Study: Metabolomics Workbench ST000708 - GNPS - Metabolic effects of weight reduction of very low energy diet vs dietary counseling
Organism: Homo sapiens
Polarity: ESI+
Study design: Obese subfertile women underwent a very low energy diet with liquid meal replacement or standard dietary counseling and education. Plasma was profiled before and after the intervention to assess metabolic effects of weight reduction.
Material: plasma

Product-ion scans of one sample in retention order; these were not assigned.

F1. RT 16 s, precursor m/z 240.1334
{85.041, 30.3}
{127.086, 65.7}
{149.022, 7.9}
{156.077, 3.0}
{157.974, 3.4}
{170.106, 2.9}
{180.980, 5.2}
{198.085, 6.2}
{198.124, 5.4}
{240.134, 100.0}

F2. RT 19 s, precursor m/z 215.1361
{69.960, 8.3}
{71.938, 5.9}
{89.030, 5.1}
{113.945, 100.0}
{131.075, 7.1}
{131.955, 11.3}
{154.926, 5.0}
{154.970, 77.8}
{173.119, 13.6}
{174.000, 8.1}

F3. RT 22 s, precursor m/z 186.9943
{104.989, 100.0}
{112.894, 22.9}

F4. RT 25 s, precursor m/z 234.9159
{136.939, 100.0}
{234.919, 29.2}

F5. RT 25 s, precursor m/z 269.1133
{93.044, 8.2}
{104.994, 92.4}
{112.892, 9.0}
{186.991, 100.0}
{187.017, 2.9}
{211.088, 3.1}
{224.122, 6.4}
{251.118, 30.4}
{251.974, 3.4}
{269.117, 77.3}

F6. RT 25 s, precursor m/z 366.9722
{104.993, 2.8}
{112.902, 5.8}
{120.966, 15.9}
{136.936, 2.4}
{186.989, 5.6}
{202.957, 11.6}
{202.972, 32.6}
{222.919, 4.1}
{269.007, 7.8}
{284.970, 100.0}

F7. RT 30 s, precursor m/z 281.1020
{84.088, 15.1}
{119.048, 49.0}
{161.001, 26.1}
{219.176, 18.3}
{220.176, 58.0}
{220.976, 30.6}
{221.045, 55.0}
{239.140, 19.1}
{263.169, 26.7}
{281.099, 100.0}

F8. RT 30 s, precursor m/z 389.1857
{105.071, 50.7}
{106.074, 28.6}
{106.087, 4.1}
{107.078, 11.1}
{121.064, 7.0}
{122.069, 7.1}
{123.068, 6.7}
{357.144, 3.8}
{372.212, 4.7}
{389.184, 100.0}

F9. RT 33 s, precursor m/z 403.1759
{119.051, 61.6}
{265.103, 23.7}
{280.918, 56.9}
{283.113, 24.5}
{283.130, 24.5}
{283.149, 24.5}
{361.226, 18.4}
{385.163, 38.0}
{386.175, 100.0}
{387.184, 85.8}

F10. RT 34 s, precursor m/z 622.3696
{142.157, 1.3}
{219.173, 49.0}
{235.184, 2.8}
{387.180, 11.6}
{620.396, 4.8}
{622.374, 100.0}

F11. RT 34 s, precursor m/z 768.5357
{376.259, 100.0}
{393.285, 58.0}
{751.511, 11.2}
{768.537, 23.1}

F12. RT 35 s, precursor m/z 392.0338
{85.029, 6.3}
{149.025, 15.2}
{150.027, 2.8}
{271.942, 100.0}
{272.132, 11.3}
{373.833, 17.7}
{376.244, 31.1}
{376.266, 26.6}

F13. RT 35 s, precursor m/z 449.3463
{74.097, 13.8}
{298.134, 1.3}
{376.260, 16.6}
{415.226, 1.0}
{449.347, 100.0}

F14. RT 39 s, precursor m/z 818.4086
{119.086, 10.5}
{135.077, 4.3}
{387.182, 15.6}
{397.192, 4.2}
{404.206, 5.7}
{415.212, 100.0}
{432.236, 33.9}
{818.412, 29.5}

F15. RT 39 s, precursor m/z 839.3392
{88.113, 2.1}
{425.139, 19.4}
{453.167, 100.0}
{463.365, 53.2}
{464.365, 72.1}
{839.345, 17.4}

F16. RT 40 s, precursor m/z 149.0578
{51.022, 2.3}
{51.033, 2.3}
{65.041, 15.1}
{73.077, 1.8}
{77.041, 48.8}
{93.035, 11.1}
{105.035, 75.3}
{121.029, 11.4}
{131.053, 3.6}
{149.059, 100.0}

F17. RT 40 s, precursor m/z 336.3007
{86.096, 13.3}
{102.128, 17.7}
{235.180, 100.0}
{336.304, 3.3}

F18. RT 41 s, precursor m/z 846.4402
{119.086, 10.4}
{281.134, 4.5}
{415.209, 100.0}
{432.240, 44.2}
{846.438, 18.8}

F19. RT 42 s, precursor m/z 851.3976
{437.193, 100.0}
{475.363, 6.0}
{476.373, 11.3}
{617.159, 7.8}
{617.193, 4.3}
{851.399, 17.7}

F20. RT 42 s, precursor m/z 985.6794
{235.179, 99.5}
{610.433, 100.0}
{985.675, 27.1}

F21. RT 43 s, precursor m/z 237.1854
{58.067, 2.6}
{86.097, 24.7}
{87.101, 27.5}
{88.105, 7.2}
{98.975, 6.7}
{158.996, 2.3}
{159.030, 2.8}
{219.056, 1.3}
{219.097, 1.3}
{237.186, 100.0}

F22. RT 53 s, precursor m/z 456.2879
{88.113, 53.7}
{229.969, 9.7}
{335.930, 4.8}
{335.956, 4.8}
{335.984, 7.3}
{395.969, 5.2}
{403.335, 3.5}
{439.277, 5.1}
{439.299, 4.1}
{456.288, 100.0}

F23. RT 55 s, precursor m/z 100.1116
{53.042, 4.4}
{55.057, 100.0}
{58.072, 2.8}
{83.087, 88.3}
{100.114, 94.3}

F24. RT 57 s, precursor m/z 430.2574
{88.113, 100.0}
{98.985, 5.8}
{100.114, 6.0}
{247.927, 2.3}
{307.943, 2.5}
{309.888, 5.1}
{345.226, 6.7}
{370.067, 7.0}
{370.196, 4.2}
{430.258, 72.5}

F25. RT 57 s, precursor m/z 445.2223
{59.064, 66.5}
{102.129, 34.7}
{202.951, 23.3}
{202.959, 100.0}
{220.972, 69.2}
{236.934, 32.7}
{280.978, 52.0}
{296.994, 25.3}
{333.094, 89.4}
{386.242, 77.0}

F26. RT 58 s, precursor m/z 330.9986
{91.054, 38.2}
{98.985, 83.9}
{149.025, 82.6}
{150.027, 34.2}
{174.993, 28.9}
{176.987, 37.9}
{205.087, 32.2}
{206.089, 28.3}
{314.148, 100.0}
{331.001, 80.6}

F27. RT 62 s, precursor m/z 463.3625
{88.114, 22.2}
{208.030, 2.1}
{239.075, 2.2}
{342.004, 2.9}
{342.020, 13.8}
{430.080, 6.9}
{446.120, 13.4}
{446.208, 2.0}
{446.226, 8.4}
{463.363, 100.0}

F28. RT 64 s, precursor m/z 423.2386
{214.987, 100.0}
{215.000, 74.7}
{215.027, 37.3}
{256.996, 81.6}
{258.995, 81.9}
{301.033, 66.3}
{362.927, 72.7}

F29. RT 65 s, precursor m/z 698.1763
{521.129, 13.9}
{535.153, 2.3}
{594.127, 2.4}
{594.174, 20.6}
{638.154, 100.0}
{656.142, 2.9}
{656.166, 3.2}
{698.172, 56.2}

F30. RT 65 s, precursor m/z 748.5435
{313.240, 49.1}
{731.485, 100.0}
{731.533, 37.5}

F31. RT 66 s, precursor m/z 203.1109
{83.000, 74.9}
{101.009, 85.5}
{101.021, 12.6}
{101.949, 14.6}
{101.970, 8.7}
{102.091, 10.7}
{143.016, 51.7}
{143.056, 100.0}
{185.073, 7.8}
{203.107, 41.8}

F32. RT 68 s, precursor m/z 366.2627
{88.113, 100.0}
{223.107, 2.2}
{279.092, 12.8}
{331.260, 3.4}
{348.290, 2.1}
{349.273, 3.4}
{366.265, 28.5}

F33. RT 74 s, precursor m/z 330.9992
{91.051, 17.9}
{92.059, 24.1}
{98.981, 89.5}
{149.027, 23.0}
{176.995, 66.7}
{210.989, 95.6}
{252.989, 59.8}
{253.034, 19.9}
{314.147, 44.4}
{314.168, 100.0}

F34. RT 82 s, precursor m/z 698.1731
{498.149, 2.9}
{521.140, 12.2}
{579.141, 2.5}
{594.165, 17.3}
{638.155, 100.0}
{656.171, 4.6}
{698.173, 44.3}

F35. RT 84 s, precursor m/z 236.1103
{113.062, 7.3}
{158.016, 13.2}
{159.066, 100.0}
{179.109, 13.2}
{180.109, 10.5}
{180.145, 5.4}
{194.092, 11.2}
{201.098, 14.8}
{219.083, 7.1}
{236.112, 40.8}

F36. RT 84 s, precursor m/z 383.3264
{81.072, 1.5}
{216.982, 1.3}
{218.946, 1.7}
{280.123, 1.7}
{282.137, 14.6}
{322.989, 5.3}
{323.157, 2.3}
{342.155, 1.6}
{365.325, 1.9}
{383.329, 100.0}

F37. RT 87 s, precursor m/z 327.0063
{98.985, 90.5}
{152.061, 7.3}
{174.990, 44.8}
{175.009, 16.2}
{215.030, 7.4}
{228.090, 15.3}
{233.030, 10.3}
{250.998, 38.4}
{267.161, 100.0}
{267.180, 20.7}

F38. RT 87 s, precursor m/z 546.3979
{133.085, 4.8}
{184.073, 5.1}
{247.205, 4.0}
{291.231, 5.4}
{335.255, 3.6}
{403.223, 7.7}
{425.152, 4.8}
{426.154, 12.5}
{529.374, 36.4}
{546.398, 100.0}

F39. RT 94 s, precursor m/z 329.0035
{80.975, 5.8}
{98.984, 100.0}
{174.991, 34.6}
{176.990, 18.3}
{226.253, 2.9}
{250.999, 18.1}
{251.025, 2.6}
{252.997, 44.9}
{310.919, 2.9}
{329.005, 76.5}

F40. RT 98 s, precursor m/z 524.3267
{98.975, 2.5}
{182.995, 9.2}
{184.074, 5.8}
{321.210, 30.9}
{363.216, 1.7}
{405.230, 3.1}
{421.268, 1.7}
{423.240, 2.4}
{465.250, 42.4}
{524.325, 100.0}

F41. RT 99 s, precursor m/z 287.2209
{128.952, 65.2}
{161.088, 40.0}
{167.028, 61.2}
{182.980, 54.9}
{199.164, 55.6}
{203.139, 41.7}
{227.038, 40.7}
{245.143, 72.3}
{270.215, 100.0}
{270.270, 51.9}

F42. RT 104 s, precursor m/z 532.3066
{86.099, 3.6}
{146.979, 20.8}
{253.251, 3.1}
{327.287, 31.7}
{391.284, 54.7}
{429.235, 4.1}
{473.263, 100.0}
{515.349, 3.1}
{530.636, 4.5}

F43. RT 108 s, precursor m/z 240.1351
{84.083, 4.5}
{85.040, 34.7}
{127.085, 74.1}
{149.021, 8.8}
{156.072, 3.9}
{157.977, 6.4}
{165.069, 4.2}
{177.054, 4.2}
{198.087, 5.7}
{240.133, 100.0}

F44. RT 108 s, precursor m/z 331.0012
{91.056, 20.1}
{98.984, 90.2}
{149.020, 20.3}
{150.025, 22.9}
{174.989, 18.9}
{176.988, 43.6}
{252.995, 30.2}
{254.986, 18.7}
{314.147, 48.7}
{331.000, 100.0}

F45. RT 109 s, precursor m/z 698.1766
{498.160, 2.2}
{521.146, 11.6}
{579.150, 2.3}
{594.164, 17.8}
{638.155, 100.0}
{656.168, 4.3}
{698.174, 49.0}

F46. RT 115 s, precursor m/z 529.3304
{86.096, 1.6}
{104.108, 9.5}
{162.948, 2.3}
{240.101, 1.5}
{316.946, 2.9}
{327.292, 4.9}
{445.199, 3.3}
{492.344, 14.4}
{499.784, 5.0}
{529.328, 100.0}

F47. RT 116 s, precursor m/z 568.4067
{104.107, 2.1}
{184.072, 10.7}
{492.342, 6.8}
{510.354, 100.0}
{568.407, 12.0}

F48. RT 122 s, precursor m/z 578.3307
{88.113, 21.2}
{337.043, 2.3}
{393.086, 15.8}
{397.910, 3.7}
{435.168, 11.5}
{449.137, 2.6}
{449.157, 3.9}
{517.980, 2.8}
{578.334, 100.0}

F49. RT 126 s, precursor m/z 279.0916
{98.976, 100.0}
{149.022, 30.6}
{158.996, 58.4}
{159.032, 57.2}
{201.045, 29.8}
{205.083, 4.1}
{219.015, 3.9}
{219.052, 20.1}
{219.087, 13.5}
{279.091, 70.0}

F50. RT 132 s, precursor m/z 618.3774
{88.113, 18.4}
{452.243, 3.7}
{454.221, 9.2}
{498.155, 3.1}
{500.156, 4.5}
{558.156, 3.9}
{558.447, 14.5}
{558.474, 4.2}
{559.170, 38.5}
{618.379, 100.0}

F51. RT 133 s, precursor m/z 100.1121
{53.042, 5.3}
{55.057, 95.5}
{58.066, 6.8}
{59.066, 2.1}
{83.088, 83.3}
{100.114, 100.0}

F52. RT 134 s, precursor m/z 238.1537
{59.048, 54.9}
{84.083, 25.6}
{95.037, 9.3}
{127.091, 53.7}
{196.146, 100.0}
{210.161, 41.4}

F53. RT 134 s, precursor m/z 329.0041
{80.968, 2.7}
{98.984, 100.0}
{174.989, 40.5}
{176.993, 24.7}
{250.999, 29.5}
{251.018, 7.1}
{252.993, 57.8}
{329.003, 78.8}

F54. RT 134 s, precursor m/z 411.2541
{113.952, 2.2}
{308.149, 8.5}
{310.168, 100.0}
{351.202, 14.8}
{370.232, 5.7}

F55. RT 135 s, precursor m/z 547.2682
{59.065, 8.8}
{59.078, 1.5}
{295.191, 13.1}
{487.279, 4.2}
{488.284, 8.4}
{488.309, 8.4}
{547.264, 100.0}

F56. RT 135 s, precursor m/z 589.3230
{59.063, 6.6}
{296.200, 2.1}
{468.156, 11.6}
{469.146, 5.4}
{469.166, 11.9}
{469.222, 2.7}
{589.330, 100.0}

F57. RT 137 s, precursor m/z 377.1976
{214.956, 3.5}
{256.966, 71.9}
{274.968, 4.8}
{295.188, 11.2}
{317.029, 2.6}
{377.194, 100.0}

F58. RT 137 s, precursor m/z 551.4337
{295.194, 100.0}
{313.186, 2.8}
{431.114, 4.1}
{431.143, 9.7}
{551.435, 78.6}

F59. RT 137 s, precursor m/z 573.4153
{453.182, 96.4}
{460.010, 2.7}
{513.236, 11.3}
{513.264, 2.1}
{573.415, 100.0}

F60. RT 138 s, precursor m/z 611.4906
{295.193, 85.5}
{313.204, 4.5}
{491.139, 5.7}
{551.430, 100.0}
{551.463, 21.0}
{611.486, 20.9}
